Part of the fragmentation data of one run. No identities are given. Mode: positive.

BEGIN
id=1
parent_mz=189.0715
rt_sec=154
m/z (Th) | abundance
--- | ---
66.0298 | 500
71.0619 | 500
72.0771 | 500
72.0843 | 500
95.0219 | 500
107.0597 | 999
133.0694 | 500
144.0742 | 500
147.0444 | 500
148.0823 | 500
171.0749 | 500
END

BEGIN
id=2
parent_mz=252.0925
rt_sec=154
m/z (Th) | abundance
--- | ---
59.0503 | 333
101.0584 | 333
110.0670 | 333
122.0792 | 333
136.0622 | 333
145.0778 | 333
163.0493 | 333
165.0471 | 666
174.1210 | 333
207.0944 | 999
237.0498 | 333
237.0671 | 999
237.0844 | 666
237.0887 | 333
END

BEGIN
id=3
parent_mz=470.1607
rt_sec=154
m/z (Th) | abundance
--- | ---
136.0589 | 999
400.3317 | 68
453.3416 | 68
470.1601 | 68
END

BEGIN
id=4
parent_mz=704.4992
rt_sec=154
m/z (Th) | abundance
--- | ---
184.0682 | 999
185.0723 | 85
185.0876 | 51
563.4841 | 51
563.5042 | 51
END

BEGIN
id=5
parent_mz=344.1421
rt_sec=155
m/z (Th) | abundance
--- | ---
85.0287 | 411
89.0638 | 165
98.9855 | 82
136.0556 | 82
160.0434 | 82
176.0566 | 82
176.0733 | 165
207.0842 | 82
208.1026 | 82
225.1287 | 165
237.0692 | 329
237.0821 | 165
240.2386 | 82
241.1630 | 82
241.2306 | 82
251.0785 | 165
252.0927 | 999
252.1573 | 82
266.1613 | 247
284.2961 | 82
301.0893 | 82
327.0708 | 165
END

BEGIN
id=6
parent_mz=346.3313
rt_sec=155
m/z (Th) | abundance
--- | ---
57.0663 | 201
70.0679 | 201
98.9827 | 401
132.0986 | 602
150.1138 | 803
254.0867 | 201
260.0731 | 201
302.2999 | 201
302.3097 | 201
346.3355 | 999
END

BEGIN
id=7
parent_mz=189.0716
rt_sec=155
m/z (Th) | abundance
--- | ---
66.0366 | 500
71.0500 | 250
107.0596 | 999
114.0324 | 250
132.0663 | 250
END

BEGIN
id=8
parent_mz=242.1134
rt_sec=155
m/z (Th) | abundance
--- | ---
83.0564 | 500
86.0945 | 500
110.0640 | 999
115.9824 | 500
END

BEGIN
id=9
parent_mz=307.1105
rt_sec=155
m/z (Th) | abundance
--- | ---
91.0561 | 500
136.0573 | 500
136.0687 | 500
189.0661 | 999
END

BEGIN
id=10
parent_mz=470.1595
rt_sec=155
m/z (Th) | abundance
--- | ---
119.0335 | 26
136.0605 | 999
426.3492 | 26
453.3355 | 53
470.1569 | 26
END

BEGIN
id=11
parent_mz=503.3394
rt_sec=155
m/z (Th) | abundance
--- | ---
122.0760 | 999
133.0775 | 250
382.2674 | 250
382.2812 | 250
460.2612 | 500
END

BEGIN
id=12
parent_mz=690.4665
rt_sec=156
m/z (Th) | abundance
--- | ---
184.0643 | 999
185.0761 | 203
185.0818 | 102
549.4886 | 684
549.5315 | 102
631.3071 | 102
678.4289 | 102
678.4655 | 102
678.4984 | 102
678.5204 | 203
690.4577 | 505
END

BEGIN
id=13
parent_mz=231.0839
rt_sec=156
m/z (Th) | abundance
--- | ---
72.0425 | 999
171.0491 | 999
171.0620 | 999
185.0647 | 999
END

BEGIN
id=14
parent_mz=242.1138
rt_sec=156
m/z (Th) | abundance
--- | ---
69.0693 | 500
110.0669 | 999
END

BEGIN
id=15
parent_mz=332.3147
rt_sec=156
m/z (Th) | abundance
--- | ---
132.0905 | 500
138.0363 | 500
150.1069 | 999
END

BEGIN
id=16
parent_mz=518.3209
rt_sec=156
m/z (Th) | abundance
--- | ---
86.0893 | 127
104.1083 | 636
146.9745 | 127
459.2488 | 999
518.3148 | 509
END

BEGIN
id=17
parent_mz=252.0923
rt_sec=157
m/z (Th) | abundance
--- | ---
101.0513 | 63
127.9550 | 126
132.0695 | 126
136.0589 | 63
158.0815 | 63
159.0902 | 126
159.0990 | 63
165.0398 | 314
165.0561 | 126
174.1172 | 188
191.0654 | 126
207.0882 | 314
237.0713 | 999
END

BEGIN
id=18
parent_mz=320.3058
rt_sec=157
m/z (Th) | abundance
--- | ---
70.0644 | 999
132.1066 | 500
151.1123 | 999
188.0820 | 500
END

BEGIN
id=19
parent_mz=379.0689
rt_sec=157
m/z (Th) | abundance
--- | ---
62.9782 | 250
83.0590 | 250
88.0258 | 250
89.0559 | 250
116.0536 | 500
204.0018 | 999
238.0200 | 749
252.0815 | 250
286.2827 | 500
379.0679 | 250
END

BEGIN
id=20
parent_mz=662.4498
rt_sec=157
m/z (Th) | abundance
--- | ---
129.0956 | 62
184.0757 | 999
218.0898 | 62
459.2247 | 62
521.4227 | 62
603.2701 | 125
END

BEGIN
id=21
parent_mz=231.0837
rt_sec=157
m/z (Th) | abundance
--- | ---
57.0706 | 999
171.0456 | 500
190.1053 | 500
END

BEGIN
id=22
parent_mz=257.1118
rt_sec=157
m/z (Th) | abundance
--- | ---
108.0420 | 999
113.0308 | 500
123.0469 | 500
125.0738 | 999
136.0639 | 500
239.0815 | 500
240.0929 | 999
END

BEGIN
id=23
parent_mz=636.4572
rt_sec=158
m/z (Th) | abundance
--- | ---
184.0702 | 999
318.2870 | 29
636.4518 | 500
END

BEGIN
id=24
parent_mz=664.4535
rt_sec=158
m/z (Th) | abundance
--- | ---
184.0492 | 71
184.0740 | 999
185.0629 | 71
186.0736 | 71
540.4647 | 71
636.4518 | 213
664.4438 | 839
END

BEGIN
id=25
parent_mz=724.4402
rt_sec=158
m/z (Th) | abundance
--- | ---
58.0675 | 126
59.0709 | 126
184.0549 | 126
184.0797 | 999
226.0788 | 126
281.0926 | 126
341.1227 | 252
354.1357 | 126
361.2662 | 252
364.2585 | 126
425.1898 | 252
425.2245 | 126
453.2133 | 126
466.2137 | 126
509.3011 | 252
509.3201 | 252
550.3229 | 252
566.3134 | 252
610.3010 | 252
665.4547 | 378
688.4142 | 252
724.4343 | 375
END

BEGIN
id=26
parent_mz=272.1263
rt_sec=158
m/z (Th) | abundance
--- | ---
93.0746 | 999
104.0683 | 500
123.0547 | 999
133.1068 | 500
136.0574 | 500
140.0829 | 999
165.0689 | 999
168.0048 | 500
230.1281 | 500
230.1537 | 500
END

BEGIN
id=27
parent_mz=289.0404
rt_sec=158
m/z (Th) | abundance
--- | ---
87.9745 | 999
87.9837 | 500
154.0336 | 500
186.1235 | 500
186.1503 | 999
211.0770 | 500
END

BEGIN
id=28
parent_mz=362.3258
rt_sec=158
m/z (Th) | abundance
--- | ---
132.0971 | 999
176.1239 | 666
194.1312 | 666
256.2621 | 999
274.2738 | 333
318.3121 | 666
END

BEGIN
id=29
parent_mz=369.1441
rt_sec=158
m/z (Th) | abundance
--- | ---
184.0054 | 999
266.1203 | 999
278.1014 | 999
312.1025 | 999
323.1439 | 999
351.1617 | 999
END

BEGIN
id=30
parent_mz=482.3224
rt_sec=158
m/z (Th) | abundance
--- | ---
85.0262 | 500
89.0599 | 250
104.1113 | 999
133.0792 | 500
133.0857 | 250
177.1043 | 250
184.0702 | 500
283.1720 | 500
283.1909 | 250
341.2784 | 250
426.3467 | 250
464.2981 | 250
END

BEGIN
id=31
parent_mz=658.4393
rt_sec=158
m/z (Th) | abundance
--- | ---
133.0776 | 254
133.0938 | 127
184.0702 | 381
184.0873 | 254
459.2823 | 381
475.3147 | 509
475.3300 | 127
475.3606 | 254
475.3820 | 254
475.3974 | 127
599.3115 | 379
599.3666 | 999
599.4250 | 127
650.4101 | 381
650.4424 | 509
650.4603 | 254
END

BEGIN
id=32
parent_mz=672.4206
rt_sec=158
m/z (Th) | abundance
--- | ---
86.0894 | 52
133.0809 | 26
177.1099 | 26
357.1037 | 26
459.2854 | 26
459.3034 | 26
467.3674 | 26
489.3564 | 297
489.3812 | 103
531.3692 | 26
599.2806 | 26
613.3388 | 981
670.3284 | 26
672.4110 | 999
END

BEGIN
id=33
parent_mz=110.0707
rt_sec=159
m/z (Th) | abundance
--- | ---
66.0367 | 500
67.0396 | 500
81.0391 | 500
83.0642 | 999
93.0516 | 500
END

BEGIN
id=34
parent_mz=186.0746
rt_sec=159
m/z (Th) | abundance
--- | ---
43.0165 | 999
81.0340 | 999
END

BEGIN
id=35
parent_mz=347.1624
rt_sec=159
m/z (Th) | abundance
--- | ---
67.0511 | 179
86.0060 | 179
91.0509 | 179
93.0651 | 179
97.0061 | 269
109.0977 | 179
116.0098 | 179
119.0796 | 179
137.0953 | 897
151.0607 | 179
154.1192 | 269
169.0647 | 359
177.0725 | 179
178.1306 | 179
184.1331 | 269
186.1407 | 179
186.1523 | 359
189.0373 | 179
195.0879 | 269
212.1114 | 536
244.1468 | 999
298.1028 | 359
END

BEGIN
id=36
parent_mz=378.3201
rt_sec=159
m/z (Th) | abundance
--- | ---
286.2758 | 999
360.3054 | 200
360.3241 | 200
END

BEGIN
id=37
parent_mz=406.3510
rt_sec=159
m/z (Th) | abundance
--- | ---
45.0341 | 100
286.2616 | 100
406.3545 | 999
END

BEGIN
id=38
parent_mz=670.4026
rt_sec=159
m/z (Th) | abundance
--- | ---
146.9849 | 200
487.3318 | 999
487.3442 | 400
611.2839 | 200
611.3673 | 799
648.4407 | 400
670.4122 | 994
END

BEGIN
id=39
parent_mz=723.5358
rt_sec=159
m/z (Th) | abundance
--- | ---
86.0933 | 47
146.9849 | 47
184.0683 | 94
184.0836 | 47
185.0744 | 47
540.4714 | 94
540.5040 | 47
599.4802 | 47
664.4548 | 284
664.4874 | 233
688.3923 | 47
723.5308 | 999
END

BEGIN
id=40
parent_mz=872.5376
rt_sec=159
m/z (Th) | abundance
--- | ---
133.0809 | 749
664.4656 | 250
811.5007 | 250
855.4778 | 749
855.5107 | 999
855.5518 | 500
855.5888 | 749
END

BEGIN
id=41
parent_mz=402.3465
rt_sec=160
m/z (Th) | abundance
--- | ---
85.0301 | 999
86.0268 | 200
258.1123 | 599
258.1236 | 400
370.1179 | 200
400.3208 | 200
400.3573 | 400
END

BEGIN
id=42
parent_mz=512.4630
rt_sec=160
m/z (Th) | abundance
--- | ---
85.0249 | 666
89.0533 | 333
133.0809 | 666
133.0906 | 999
177.1024 | 333
327.1983 | 333
512.4646 | 999
END

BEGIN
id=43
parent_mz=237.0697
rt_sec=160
m/z (Th) | abundance
--- | ---
69.0355 | 500
70.0656 | 500
96.0397 | 500
97.0476 | 500
99.0569 | 500
99.0681 | 999
111.0896 | 500
132.0696 | 500
138.0545 | 999
139.0569 | 999
139.0619 | 999
144.0675 | 500
145.0677 | 500
165.0400 | 999
END

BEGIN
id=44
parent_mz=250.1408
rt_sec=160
m/z (Th) | abundance
--- | ---
43.0165 | 999
136.0705 | 999
145.0745 | 999
END

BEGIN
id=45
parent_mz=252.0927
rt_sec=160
m/z (Th) | abundance
--- | ---
59.0471 | 27
101.0585 | 53
117.0564 | 27
120.0753 | 27
130.0667 | 27
131.0638 | 27
132.0631 | 107
139.0569 | 27
149.0226 | 27
150.0261 | 27
158.0816 | 53
159.0903 | 134
164.0342 | 27
165.0436 | 273
174.0414 | 27
174.1155 | 399
191.0578 | 80
191.0733 | 27
193.0695 | 53
207.0945 | 315
237.0629 | 999
END

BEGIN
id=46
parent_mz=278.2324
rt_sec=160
m/z (Th) | abundance
--- | ---
95.0809 | 999
100.0243 | 999
END

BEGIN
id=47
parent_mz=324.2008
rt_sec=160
m/z (Th) | abundance
--- | ---
152.0675 | 333
264.1639 | 999
264.1822 | 333
END

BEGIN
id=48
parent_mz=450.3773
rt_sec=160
m/z (Th) | abundance
--- | ---
450.2564 | 333
450.3638 | 999
450.3876 | 666
END

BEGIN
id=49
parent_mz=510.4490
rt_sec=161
m/z (Th) | abundance
--- | ---
85.0249 | 107
104.1013 | 107
184.0740 | 321
510.4465 | 999
END

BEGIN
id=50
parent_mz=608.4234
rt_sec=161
m/z (Th) | abundance
--- | ---
184.0721 | 999
184.0854 | 500
608.4208 | 250
END

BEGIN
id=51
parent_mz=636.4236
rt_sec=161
m/z (Th) | abundance
--- | ---
86.0959 | 87
184.0702 | 999
184.0969 | 43
577.2303 | 44
634.4504 | 44
END

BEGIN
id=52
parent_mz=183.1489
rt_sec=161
m/z (Th) | abundance
--- | ---
77.0354 | 117
80.9720 | 117
82.0097 | 117
82.9963 | 233
83.0578 | 350
96.0576 | 117
98.9814 | 999
100.0243 | 117
105.0281 | 117
110.0582 | 117
110.0759 | 117
125.1083 | 350
END

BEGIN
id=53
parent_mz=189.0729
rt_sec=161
m/z (Th) | abundance
--- | ---
66.0332 | 500
71.0524 | 250
107.0583 | 999
130.0571 | 500
130.0667 | 250
144.0692 | 500
148.0806 | 250
189.0759 | 250
END

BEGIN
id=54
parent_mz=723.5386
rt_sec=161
m/z (Th) | abundance
--- | ---
86.0907 | 48
206.0523 | 48
540.4451 | 48
540.4745 | 96
540.4908 | 48
599.4869 | 48
599.5248 | 48
622.4240 | 48
664.4727 | 378
664.5126 | 142
723.5306 | 999
END

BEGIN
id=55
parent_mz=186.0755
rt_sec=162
m/z (Th) | abundance
--- | ---
70.0598 | 500
80.0466 | 500
84.0455 | 500
96.0425 | 999
108.0391 | 500
138.0546 | 999
186.0717 | 999
END

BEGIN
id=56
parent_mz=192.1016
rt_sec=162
m/z (Th) | abundance
--- | ---
91.0495 | 999
92.0242 | 999
105.0655 | 999
106.0675 | 999
133.0711 | 999
147.0241 | 999
150.0864 | 999
192.1022 | 999
END

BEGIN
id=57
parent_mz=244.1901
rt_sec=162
m/z (Th) | abundance
--- | ---
112.0455 | 999
112.0589 | 999
130.0603 | 999
132.0454 | 999
144.1012 | 999
END

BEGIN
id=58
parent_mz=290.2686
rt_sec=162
m/z (Th) | abundance
--- | ---
57.0685 | 165
88.0707 | 165
97.0255 | 165
132.0971 | 329
136.0640 | 999
150.1157 | 329
208.0866 | 165
228.2263 | 165
242.2577 | 329
244.1160 | 329
246.2349 | 165
290.2650 | 823
END

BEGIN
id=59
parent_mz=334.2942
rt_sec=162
m/z (Th) | abundance
--- | ---
132.1051 | 999
194.1253 | 999
290.2626 | 999
END

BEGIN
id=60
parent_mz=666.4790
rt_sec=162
m/z (Th) | abundance
--- | ---
184.0683 | 999
542.4561 | 500
542.4725 | 500
542.5085 | 999
END

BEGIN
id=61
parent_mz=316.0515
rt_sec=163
m/z (Th) | abundance
--- | ---
80.9467 | 256
136.0492 | 128
136.0656 | 999
173.0676 | 128
256.0957 | 256
258.0942 | 256
END

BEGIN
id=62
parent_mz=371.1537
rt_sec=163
m/z (Th) | abundance
--- | ---
81.0682 | 42
85.0275 | 42
101.0613 | 125
111.0496 | 83
114.0550 | 42
136.0443 | 362
136.0623 | 314
258.0897 | 83
266.9875 | 42
267.0036 | 42
268.2633 | 999
END

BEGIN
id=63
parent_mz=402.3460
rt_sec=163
m/z (Th) | abundance
--- | ---
85.0223 | 999
86.0307 | 999
87.0255 | 500
144.0962 | 500
258.1123 | 500
402.3476 | 999
END

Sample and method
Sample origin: Homo sapiens
Acquired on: ABI Sciex 6600 TripleTOF
Study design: Untargeted metabolomics of wild-type and circLARP2-deficient (CRISPR knockout) PLC hepatocellular carcinoma cells. The study asks how loss of this circular RNA changes cellular metabolism and lipid content.
Genotype: wild type
Material: Cultured cells
Strain: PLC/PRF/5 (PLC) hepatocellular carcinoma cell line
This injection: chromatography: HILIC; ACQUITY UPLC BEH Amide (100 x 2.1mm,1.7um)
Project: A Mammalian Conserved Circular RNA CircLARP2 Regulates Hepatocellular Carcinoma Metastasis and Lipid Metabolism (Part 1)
